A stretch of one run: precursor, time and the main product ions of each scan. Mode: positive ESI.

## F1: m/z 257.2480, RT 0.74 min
243.862 (37), 187.920 (37), 167.084 (46), 164.935 (55), 162.937 (53), 152.965 (48), 152.059 (44), 139.043 (48), 134.957 (100), 104.928 (36)

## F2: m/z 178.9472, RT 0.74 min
159.005 (39), 107.990 (37), 101.003 (100)

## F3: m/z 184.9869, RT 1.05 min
156.971 (68), 142.979 (59), 138.948 (42), 137.905 (41), 119.018 (49), 116.966 (50), 116.951 (60), 111.960 (52), 97.965 (100), 79.107 (49)

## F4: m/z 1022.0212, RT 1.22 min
1022.036 (27), 945.045 (43), 944.982 (35), 944.204 (33), 943.984 (100), 943.874 (40), 795.747 (29), 735.734 (26), 612.779 (31), 498.838 (41)

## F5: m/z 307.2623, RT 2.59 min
275.155 (88), 261.942 (52), 208.953 (100), 158.972 (81)

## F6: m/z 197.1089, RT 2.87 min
181.086 (43), 180.073 (99), 160.051 (53), 156.964 (50), 138.952 (53), 120.978 (60), 105.050 (59), 104.047 (100), 101.947 (41), 96.054 (51)

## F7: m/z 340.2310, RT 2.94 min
307.019 (14), 305.810 (13), 286.097 (15), 189.138 (18), 188.142 (100), 188.090 (16), 170.809 (18), 147.933 (14), 115.048 (14), 107.053 (21)

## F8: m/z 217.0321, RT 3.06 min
215.032 (97), 160.007 (100), 158.010 (78), 152.045 (34), 144.016 (47), 133.018 (33), 132.010 (52), 130.015 (90), 122.035 (55), 94.040 (34)

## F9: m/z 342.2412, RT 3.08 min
322.206 (13), 321.035 (14), 270.984 (21), 229.152 (42), 217.982 (13), 188.140 (100), 187.956 (15), 144.056 (16), 143.088 (14), 139.083 (14)

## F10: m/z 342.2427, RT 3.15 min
231.167 (13), 230.153 (11), 229.154 (84), 188.142 (100), 183.148 (16), 173.051 (10), 98.057 (13), 91.054 (13), 79.025 (11), 66.064 (10)

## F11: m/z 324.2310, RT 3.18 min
324.229 (100), 278.214 (30), 211.140 (51), 193.134 (33), 167.153 (43), 165.136 (74), 153.139 (55), 137.070 (65), 136.100 (37), 109.076 (41)

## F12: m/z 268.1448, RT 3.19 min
251.827 (11), 198.123 (12), 197.116 (8), 191.061 (11), 181.084 (9), 180.080 (100), 170.965 (8), 156.976 (8), 156.814 (10), 141.039 (7)

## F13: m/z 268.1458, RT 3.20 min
221.025 (17), 215.062 (17), 212.051 (20), 181.084 (35), 180.079 (100), 179.984 (21), 167.856 (17), 158.100 (16), 132.827 (18), 127.087 (16)

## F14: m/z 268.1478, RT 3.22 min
236.129 (21), 225.065 (24), 198.112 (22), 196.106 (24), 181.078 (45), 180.115 (24), 180.079 (100), 154.926 (25), 140.010 (23), 110.975 (22)

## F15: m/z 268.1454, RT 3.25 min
182.081 (16), 181.079 (25), 180.079 (100), 175.856 (12), 173.056 (10), 152.891 (15), 141.124 (13), 134.939 (11), 98.976 (10), 48.918 (10)

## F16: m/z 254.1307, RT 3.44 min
197.105 (21), 181.082 (10), 180.079 (44), 168.086 (7), 167.085 (100), 166.075 (23), 165.069 (69), 152.060 (37), 141.068 (9), 104.049 (12)

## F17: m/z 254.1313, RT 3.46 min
197.103 (26), 180.079 (79), 168.086 (10), 167.084 (100), 166.960 (8), 166.076 (26), 165.068 (73), 152.059 (68), 104.048 (29), 94.064 (11)

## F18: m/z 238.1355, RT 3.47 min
221.102 (13), 197.105 (27), 181.080 (26), 180.079 (100), 149.964 (16), 145.071 (14), 135.092 (18), 132.117 (15), 105.028 (17), 104.049 (14)

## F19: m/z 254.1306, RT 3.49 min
197.105 (26), 181.079 (12), 180.080 (53), 168.090 (19), 167.083 (100), 166.078 (18), 165.067 (92), 152.061 (67), 128.060 (8), 104.048 (10)

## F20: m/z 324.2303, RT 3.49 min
280.159 (47), 278.213 (45), 181.132 (66), 153.132 (100), 137.067 (74), 111.916 (37), 111.098 (37), 98.093 (33), 67.926 (41), 53.972 (40)

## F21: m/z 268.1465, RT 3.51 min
251.088 (27), 180.079 (100), 148.035 (22), 141.015 (22), 140.932 (25), 137.102 (26), 122.060 (22), 120.076 (27), 105.073 (24), 97.993 (21)

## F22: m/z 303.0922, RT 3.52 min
236.115 (18), 221.104 (20), 206.088 (30), 195.090 (23), 194.098 (14), 181.085 (45), 180.079 (100), 145.075 (15), 118.063 (17), 83.991 (14)

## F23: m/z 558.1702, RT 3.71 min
433.917 (18), 237.114 (30), 236.122 (63), 207.090 (18), 198.107 (19), 197.107 (30), 180.078 (100), 168.992 (38), 152.997 (21), 114.986 (18)

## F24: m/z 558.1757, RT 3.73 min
409.807 (12), 237.117 (18), 236.114 (32), 197.109 (15), 186.072 (11), 181.085 (16), 180.079 (100), 168.998 (11), 165.040 (10), 163.031 (10)

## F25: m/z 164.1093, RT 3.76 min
152.061 (100), 151.054 (50), 146.092 (38), 139.054 (63), 138.055 (67), 128.060 (52), 127.051 (50), 107.064 (57), 94.103 (44), 82.968 (59)

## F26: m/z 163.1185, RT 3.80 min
145.074 (100), 138.041 (78), 129.042 (88), 116.055 (94), 101.951 (80), 98.960 (67)

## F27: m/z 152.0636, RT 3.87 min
152.060 (100), 150.043 (38), 131.920 (13), 127.056 (19), 126.046 (15), 113.904 (16), 108.077 (13), 106.938 (13), 106.061 (14), 98.016 (32)

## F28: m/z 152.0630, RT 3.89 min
152.061 (100), 150.074 (9), 150.045 (30), 126.047 (20), 107.068 (21), 106.064 (14), 102.049 (9), 99.021 (11), 69.083 (10), 57.062 (10)

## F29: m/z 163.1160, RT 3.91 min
152.065 (96), 141.062 (35), 139.058 (65), 128.063 (100)

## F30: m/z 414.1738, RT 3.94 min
289.114 (68), 279.107 (63), 273.091 (54), 270.102 (56), 226.103 (77), 194.077 (56), 185.078 (76), 180.081 (100), 158.066 (71), 109.059 (53)

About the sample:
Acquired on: maXis
Preparation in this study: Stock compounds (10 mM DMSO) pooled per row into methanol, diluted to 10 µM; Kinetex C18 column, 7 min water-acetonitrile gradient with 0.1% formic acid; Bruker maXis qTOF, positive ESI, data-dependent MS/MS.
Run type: standard
Extract: methanol
Dose: 10 µM
Data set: NIH Pharmacologically Active Library
Repository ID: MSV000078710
